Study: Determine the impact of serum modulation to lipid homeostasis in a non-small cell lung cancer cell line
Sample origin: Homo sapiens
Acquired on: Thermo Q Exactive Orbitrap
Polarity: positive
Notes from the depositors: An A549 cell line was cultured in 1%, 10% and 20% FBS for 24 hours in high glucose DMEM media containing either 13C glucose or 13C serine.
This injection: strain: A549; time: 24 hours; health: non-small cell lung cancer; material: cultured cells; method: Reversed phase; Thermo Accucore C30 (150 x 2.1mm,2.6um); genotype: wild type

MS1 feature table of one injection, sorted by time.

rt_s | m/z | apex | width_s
1241 | 700.731 | 2.5e5 | 6
1241 | 676.648 | 2.0e5 | 6
1241 | 693.628 | 1.7e5 | 6
1241 | 577.566 | 2.4e5 | 22
1241 | 619.652 | 1.7e5 | 5
1241 | 662.676 | 1.6e5 | 5
1241 | 1059.296 | 1.4e5 | 8
1242 | 654.650 | 4.1e5 | 5
1242 | 632.625 | 3.2e5 | 5
1242 | 640.652 | 1.4e5 | 5
1242 | 630.619 | 1.0e6 | 5
1242 | 670.611 | 8.3e5 | 5
1242 | 652.643 | 7.5e5 | 5
1242 | 658.663 | 3.3e5 | 6
1242 | 656.656 | 2.6e5 | 5
1242 | 634.631 | 2.1e5 | 5
1242 | 676.631 | 1.5e5 | 5
1242 | 636.639 | 1.4e5 | 4
1242 | 680.644 | 1.3e5 | 5
1242 | 638.645 | 1.3e5 | 5
1242 | 563.534 | 1.2e5 | 64
1243 | 831.660 | 1.2e5 | 6
1244 | 674.624 | 2.1e5 | 6
1244 | 1156.346 | 1.1e5 | 5
1244 | 578.570 | 1.1e5 | 19
1244 | 800.653 | 3.5e5 | 22
1244 | 828.649 | 2.2e5 | 9
1245 | 940.853 | 1.2e5 | 8
1247 | 945.810 | 1.3e5 | 6
1247 | 876.684 | 1.4e5 | 22
1247 | 822.827 | 1.1e5 | 10
1248 | 952.775 | 4.0e5 | 7
1248 | 952.274 | 1.9e5 | 5
1248 | 812.699 | 6.1e5 | 5
1248 | 622.614 | 5.5e5 | 6
1248 | 834.679 | 1.9e5 | 6
1248 | 626.627 | 1.3e5 | 7
1249 | 604.603 | 2.2e5 | 6
1249 | 652.624 | 1.3e5 | 5
1250 | 845.729 | 2.3e5 | 12
1251 | 847.736 | 2.2e5 | 9
1251 | 830.710 | 1.1e5 | 6
1252 | 503.493 | 2.2e5 | 21
1253 | 896.711 | 3.2e5 | 16
1253 | 522.561 | 1.4e5 | 5
1253 | 851.750 | 1.1e5 | 9
1254 | 870.694 | 1.2e6 | 12
1254 | 845.682 | 3.2e5 | 16
1254 | 844.726 | 2.3e5 | 12
1254 | 863.698 | 2.2e5 | 11
1254 | 906.672 | 1.2e5 | 19
1254 | 903.733 | 1.1e5 | 19
1254 | 882.734 | 1.1e5 | 15
1254 | 876.714 | 4.8e5 | 13
1254 | 920.710 | 2.6e5 | 12
1254 | 938.837 | 1.6e5 | 8
1255 | 840.694 | 4.0e5 | 16
1255 | 1071.345 | 1.4e5 | 4
1255 | 877.717 | 6.1e5 | 13
1255 | 872.701 | 5.9e5 | 12
1255 | 852.647 | 4.9e5 | 6
1255 | 857.722 | 2.1e5 | 12
1255 | 927.733 | 1.7e5 | 12
1255 | 848.721 | 1.1e5 | 8
1256 | 875.711 | 9.6e5 | 11
1256 | 802.669 | 9.1e5 | 12
1256 | 874.708 | 8.5e5 | 11
1256 | 831.753 | 8.2e5 | 10
1256 | 844.678 | 6.1e5 | 13
1256 | 852.683 | 5.9e5 | 12
1256 | 847.688 | 5.5e5 | 14
1256 | 851.702 | 4.0e5 | 15
1256 | 845.708 | 3.2e5 | 9
1256 | 923.720 | 3.1e5 | 12
1256 | 835.766 | 2.9e5 | 9
1256 | 776.653 | 2.7e5 | 11
1256 | 670.611 | 2.6e5 | 6
1256 | 843.702 | 2.5e5 | 11
1256 | 855.715 | 2.1e5 | 13
1256 | 881.731 | 2.0e5 | 10
1256 | 878.699 | 1.8e5 | 12
1256 | 883.738 | 1.4e5 | 13
1256 | 674.624 | 1.4e5 | 6
1256 | 846.672 | 1.3e5 | 10
1256 | 851.728 | 1.2e5 | 8
1256 | 859.668 | 1.2e5 | 3
1256 | 896.644 | 1.2e5 | 13
1257 | 648.628 | 6.5e5 | 6
1257 | 841.695 | 3.7e5 | 9
1257 | 630.618 | 2.8e5 | 5
1257 | 989.282 | 2.5e5 | 5
1257 | 846.685 | 2.4e5 | 13
1257 | 1068.348 | 2.1e5 | 6
1257 | 900.723 | 2.0e5 | 18
1257 | 634.631 | 1.8e5 | 5
1257 | 419.315 | 1.1e5 | 194
1257 | 989.783 | 5.2e5 | 6
1257 | 652.642 | 3.8e5 | 6
1257 | 899.719 | 2.1e5 | 22
1257 | 654.649 | 2.0e5 | 5
1257 | 658.662 | 1.5e5 | 5
1257 | 660.668 | 1.4e5 | 5
1257 | 922.661 | 1.1e5 | 17
1258 | 802.634 | 3.0e5 | 16
1258 | 778.801 | 2.1e5 | 9
1258 | 672.616 | 1.7e5 | 6
1258 | 839.780 | 1.3e5 | 10
1258 | 1230.364 | 1.3e5 | 6
1258 | 849.723 | 1.2e5 | 10
1259 | 895.641 | 1.8e5 | 12
1259 | 842.698 | 1.8e5 | 9
1259 | 637.623 | 1.4e5 | 5
1259 | 275.258 | 1.1e5 | 234
1261 | 526.501 | 1.5e5 | 119
1261 | 638.627 | 1.3e5 | 5
1261 | 662.644 | 1.1e5 | 6
1261 | 768.671 | 3.5e5 | 10
1261 | 510.479 | 1.2e5 | 56
1262 | 360.323 | 2.3e5 | 127
1262 | 661.538 | 1.1e5 | 7
1263 | 624.629 | 1.2e5 | 8
1263 | 822.674 | 4.2e5 | 23
1264 | 533.541 | 3.7e5 | 26
1265 | 1029.790 | 1.8e5 | 6
1266 | 1026.290 | 2.0e5 | 6
1266 | 748.790 | 2.7e5 | 8
1267 | 678.680 | 1.8e5 | 5
1267 | 690.627 | 1.4e5 | 5
1267 | 680.686 | 1.3e5 | 5
1267 | 654.650 | 1.2e5 | 4
1268 | 666.640 | 4.7e5 | 5
1268 | 670.653 | 2.7e5 | 6
1268 | 650.634 | 1.8e5 | 6
1268 | 561.486 | 2.0e5 | 8
1268 | 674.666 | 1.8e5 | 6
1268 | 621.628 | 1.8e5 | 6
1268 | 656.655 | 1.2e5 | 4
1269 | 636.629 | 3.9e5 | 6
1269 | 688.621 | 1.7e5 | 6
1269 | 618.618 | 1.4e5 | 8
1269 | 658.611 | 1.2e5 | 5
1269 | 556.530 | 6.8e5 | 6
1270 | 283.263 | 1.7e5 | 8
1270 | 638.636 | 1.4e5 | 5
1270 | 1142.366 | 1.6e5 | 6
1270 | 1306.384 | 1.3e5 | 6
1272 | 812.698 | 4.8e5 | 6
1272 | 817.655 | 2.1e5 | 7
1274 | 1063.802 | 4.0e5 | 6
1274 | 1063.300 | 1.7e5 | 5
1274 | 856.722 | 1.7e5 | 5
1275 | 862.743 | 1.3e5 | 6
1275 | 934.880 | 1.2e5 | 6
1276 | 634.650 | 1.4e5 | 6
1277 | 684.614 | 7.2e5 | 8
1277 | 647.559 | 5.7e5 | 6
1277 | 607.566 | 4.5e5 | 7
1277 | 341.305 | 2.9e5 | 7
1277 | 587.585 | 1.9e5 | 5
1277 | 689.568 | 1.3e5 | 8
1278 | 645.613 | 1.3e5 | 6
1279 | 671.628 | 1.4e5 | 6
1279 | 676.661 | 1.8e5 | 6
1279 | 586.577 | 1.8e5 | 6
1279 | 517.509 | 1.3e5 | 22
1282 | 831.723 | 2.2e5 | 16
1283 | 1217.385 | 1.5e5 | 5
1283 | 1100.312 | 1.7e5 | 5
1283 | 1216.384 | 1.2e5 | 5
1284 | 829.716 | 5.4e5 | 16
1286 | 640.660 | 4.1e5 | 5
1286 | 834.676 | 2.2e5 | 6
1287 | 658.671 | 1.2e6 | 5
1287 | 662.685 | 1.0e6 | 5
1287 | 632.634 | 9.3e5 | 6
1287 | 672.626 | 7.7e5 | 6
1287 | 636.646 | 5.9e5 | 5
1287 | 666.698 | 4.3e5 | 5
1287 | 830.664 | 4.2e5 | 7
1287 | 680.653 | 4.2e5 | 5
1287 | 638.653 | 4.1e5 | 5
1287 | 644.673 | 3.3e5 | 5
1287 | 684.666 | 3.2e5 | 5
1287 | 670.711 | 2.3e5 | 5
1287 | 833.674 | 2.1e5 | 8
1287 | 835.680 | 1.9e5 | 6
1287 | 605.598 | 1.9e5 | 19
1287 | 688.680 | 1.8e5 | 6
1287 | 648.687 | 1.8e5 | 5
1287 | 676.640 | 5.3e5 | 6
1289 | 820.849 | 1.7e5 | 7
1290 | 1137.821 | 4.3e5 | 5
1290 | 1137.321 | 1.7e5 | 6
1292 | 732.617 | 7.8e5 | 6
1292 | 737.572 | 1.9e5 | 7
1294 | 737.551 | 4.6e5 | 6
1294 | 716.622 | 2.6e5 | 6
1294 | 702.593 | 2.5e5 | 7
1294 | 800.715 | 1.2e5 | 5
1294 | 1291.406 | 1.5e5 | 5
